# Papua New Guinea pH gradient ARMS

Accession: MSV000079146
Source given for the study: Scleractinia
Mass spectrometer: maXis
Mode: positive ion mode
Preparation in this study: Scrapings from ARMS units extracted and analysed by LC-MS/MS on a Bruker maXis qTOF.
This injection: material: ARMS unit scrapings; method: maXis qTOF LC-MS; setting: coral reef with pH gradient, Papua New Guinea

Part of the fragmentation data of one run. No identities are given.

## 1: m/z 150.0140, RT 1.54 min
Top: 134.095, 135.103
High: 103.049, 104.005, 106.061, 108.983, 110.970, 111.004, 121.080, 128.018, 134.997, 135.140

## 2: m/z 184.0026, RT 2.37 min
Top: 101.949
High: 97.956, 98.967, 112.992, 115.058, 119.955, 123.960, 124.059, 126.967, 158.971
Mid: 97.972, 117.941, 117.969, 122.945, 176.918

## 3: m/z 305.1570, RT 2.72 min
Top: 305.156
Mid: 95.014, 97.990, 123.931, 150.998, 160.949, 170.921, 180.932, 190.055, 198.939, 207.051, 212.920, 216.042, 220.946, 246.888, 256.056, 262.916, 274.890

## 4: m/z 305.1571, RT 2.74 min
Top: 305.156
Mid: 106.020, 129.020, 156.875, 160.921, 163.029, 177.917, 179.932, 182.005, 191.017, 201.095, 207.057, 214.935, 231.975, 234.916, 238.966, 243.920, 262.881

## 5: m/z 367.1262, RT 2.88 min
Top: 233.069
High: 136.084, 146.041, 163.031, 169.063, 185.905, 189.042, 200.106, 207.054, 213.036, 223.027, 251.083, 277.098, 278.096, 289.014, 321.115, 339.214, 347.171

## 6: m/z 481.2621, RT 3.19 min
Top: 481.261
Mid: 130.081, 318.038, 353.061, 370.886
Low: 128.066, 195.143, 218.857, 255.006, 278.857, 309.157, 339.969, 362.226, 392.172, 407.492, 412.154, 431.838, 479.257

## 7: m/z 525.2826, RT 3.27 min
Top: 525.288
Mid: 116.066, 160.982, 320.374, 320.919, 321.130, 345.392, 345.995, 346.888, 348.149, 361.926, 410.204, 415.226, 438.909, 454.349, 458.908, 478.790, 518.794

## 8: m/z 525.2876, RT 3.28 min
Top: 525.290
High: 245.125, 369.378, 434.937
Mid: 222.963, 264.125, 326.161, 329.378, 334.844, 345.015, 357.070, 374.144, 398.817, 409.061, 411.471, 420.833, 475.882, 487.909

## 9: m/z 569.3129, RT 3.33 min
Top: 569.313
Mid: 149.021, 198.056, 217.076, 245.068, 274.141, 286.920, 328.183, 352.223, 353.053, 355.105, 375.164, 376.371, 430.150, 445.454, 451.739, 497.374, 548.924

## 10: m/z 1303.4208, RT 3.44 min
Top: 367.122, 409.130
High: 187.065, 205.067, 349.106, 391.121, 410.133, 411.133, 536.166, 553.188, 555.205, 571.186, 572.188, 613.201
Mid: 369.134, 427.137, 733.225, 776.247

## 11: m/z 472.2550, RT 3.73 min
Top: 472.258
High: 133.087, 147.079, 173.093, 282.903, 305.163, 324.879, 327.006, 332.394, 351.205, 357.220, 368.904, 457.149, 469.322, 470.725
Mid: 136.061, 231.098, 429.042

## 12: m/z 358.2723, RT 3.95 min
Top: 358.275
High: 340.265
Mid: 94.064, 99.986, 112.111, 116.079, 122.094, 150.130, 159.911, 172.120, 180.133, 184.105, 207.026, 210.182, 226.094, 258.895, 316.234, 324.936

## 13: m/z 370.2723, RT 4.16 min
Top: 370.273
High: 134.095, 162.129, 163.131, 190.156
Mid: 91.051, 133.099, 135.104, 136.110, 148.112, 149.118, 160.115, 175.131, 191.023, 200.154, 224.994, 249.994, 304.913

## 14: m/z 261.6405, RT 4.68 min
Top: 95.086, 213.132, 244.124
High: 96.084, 107.083, 113.986, 117.037, 119.084, 143.054, 149.133, 176.106, 181.004, 200.083, 207.923, 224.134, 226.111, 229.154, 230.120

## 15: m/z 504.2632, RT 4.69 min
Top: 504.258
Mid: 137.063, 193.976, 223.143, 289.217, 305.176, 344.914, 369.839, 375.190, 402.033, 412.289, 436.717, 442.271, 456.084, 486.253, 487.266, 502.113, 502.456

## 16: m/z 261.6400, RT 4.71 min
Top: 60.027, 107.968, 131.085, 132.005, 155.043, 159.114, 161.133, 169.058, 181.069, 183.102, 194.998, 205.080, 252.976, 253.141
High: 102.018, 119.085, 175.135, 179.967

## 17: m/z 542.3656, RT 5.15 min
Top: 236.146, 524.355, 542.365
High: 135.006, 197.077, 205.035, 244.203, 289.213, 343.139, 395.484, 407.009, 441.184, 451.502, 454.000, 476.141, 498.497, 525.366, 526.352

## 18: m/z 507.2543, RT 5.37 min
Top: 507.259
High: 184.072, 227.112, 359.189, 407.290
Mid: 107.970, 134.094, 203.056, 226.147, 226.956, 327.253, 332.240, 338.000, 364.296, 388.824, 393.263, 423.211, 441.200

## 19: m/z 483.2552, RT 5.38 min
Top: 483.255
High: 169.078, 299.367, 308.936, 434.243, 449.221
Mid: 91.054, 105.070, 121.102, 173.042, 175.114, 177.124, 191.906, 224.984, 232.024, 293.051, 413.238, 426.218

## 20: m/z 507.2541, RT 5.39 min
Top: 507.255
High: 158.958, 241.152, 253.204, 260.916, 310.870, 328.901, 363.885, 377.232, 423.281, 467.228
Mid: 158.086, 271.108, 275.236, 288.924, 344.386, 373.008, 486.252

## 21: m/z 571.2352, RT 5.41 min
Top: 571.237
High: 106.019, 173.074, 184.073, 195.065, 221.035, 263.944, 284.895, 295.111, 299.112, 300.002, 381.149, 385.148, 394.212, 433.344, 467.193, 471.185, 569.283

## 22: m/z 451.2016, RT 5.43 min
Top: 433.214, 433.716
High: 251.154, 317.170, 319.183, 339.676, 360.135, 372.683, 376.187, 389.701, 393.237, 395.190, 395.688, 404.192, 406.084, 410.701, 424.208, 434.207

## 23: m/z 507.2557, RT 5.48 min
Top: 507.255
Mid: 106.076, 109.060, 124.110, 142.978, 158.956, 220.919, 221.115, 243.035, 262.113, 330.867, 354.086, 404.176, 438.692, 464.149
Low: 185.044, 195.021, 464.188

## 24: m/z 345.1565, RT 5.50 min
Top: 264.132, 345.155
High: 110.975, 117.076, 130.998, 147.029, 156.033, 183.107, 191.034, 219.027, 228.058, 235.170, 235.210, 255.156, 283.908, 293.057, 309.177, 311.063

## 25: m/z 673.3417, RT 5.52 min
Top: 673.338
High: 175.148, 259.208
Mid: 139.112, 171.116, 180.927, 185.135, 193.163, 231.206, 241.196, 242.207, 391.919, 442.406, 450.910, 473.158, 481.769, 544.355, 621.660

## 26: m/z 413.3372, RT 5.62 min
Top: 115.085
High: 97.101, 113.071, 116.077, 117.073, 143.007, 158.083, 289.066
Mid: 112.078, 133.095, 139.109, 186.918, 212.873, 234.949, 247.128, 329.200, 336.290, 343.168

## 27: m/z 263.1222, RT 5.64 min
Top: 261.129
High: 91.062, 93.067, 100.989, 109.106, 111.014, 131.000, 146.997, 149.013, 152.951, 156.040, 160.954, 168.938, 178.938, 196.069, 209.032, 239.156, 245.298

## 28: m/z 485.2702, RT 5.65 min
Top: 485.270
Mid: 119.078, 121.071, 123.114, 131.082, 148.119, 189.170, 200.148, 215.179, 233.191, 281.111, 323.179, 333.086, 354.872, 416.129, 421.183, 437.254, 477.692

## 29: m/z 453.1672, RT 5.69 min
Top: 378.302, 396.311
High: 110.102, 116.069, 158.080, 337.665, 397.309
Mid: 109.098, 112.076, 123.118, 163.146, 164.920, 210.222, 325.672, 359.164, 374.186, 379.297, 388.652

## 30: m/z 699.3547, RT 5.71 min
Top: 699.352
High: 133.101
Mid: 91.052, 121.096, 127.037, 163.115, 173.136, 175.109, 175.143, 183.121, 185.135, 203.138, 220.931, 283.194, 284.220, 288.916, 355.901, 449.217
